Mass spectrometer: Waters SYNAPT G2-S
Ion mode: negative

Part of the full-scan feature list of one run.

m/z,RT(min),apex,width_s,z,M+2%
202.048,1.24,3.5e3,6,-,-
470.128,1.24,3.5e3,5,1,-
163.040,1.24,3.4e3,5,-,-
292.080,1.24,3.0e3,8,1,-
248.054,1.24,2.9e3,6,1,-
306.096,1.24,2.1e3,5,-,-
119.050,1.24,1.3e3,6,-,-
238.025,1.24,1.1e3,4,-,-
453.074,1.24,1.1e3,9,-,-
492.110,1.24,8.4e2,6,-,-
270.035,1.24,8.0e2,8,-,-
657.111,1.24,7.2e2,12,-,-
518.155,1.24,6.2e2,6,-,-
395.111,1.24,5.4e2,4,-,-
347.978,1.24,5.4e2,4,-,-
679.096,1.24,4.9e2,7,-,-
880.141,1.24,4.8e2,7,-,-
345.999,1.24,4.5e2,9,-,-
568.135,1.24,4.5e2,4,-,-
502.066,1.24,4.4e2,5,-,-
423.111,1.24,4.3e2,5,-,-
233.086,1.24,4.0e2,5,-,-
147.068,1.24,4.0e2,9,-,-
320.051,1.25,7.6e2,14,-,-
433.065,1.25,6.8e2,4,-,-
486.220,1.25,6.4e2,6,-,-
496.173,1.25,5.8e2,4,-,-
445.154,1.25,5.4e2,10,-,-
316.059,1.25,5.4e2,11,-,-
355.124,1.25,4.9e2,6,-,-
467.121,1.25,4.9e2,18,-,-
497.113,1.25,4.5e2,24,-,-
93.035,1.25,4.4e2,5,-,-
298.069,1.27,2.5e3,10,-,-
555.106,1.27,8.5e2,7,-,-
342.057,1.27,4.6e2,12,-,-
495.194,1.27,4.6e2,9,-,-
117.019,1.29,1.2e3,6,-,-
407.080,1.29,1.2e3,6,-,-
130.052,1.29,1.0e3,7,-,-
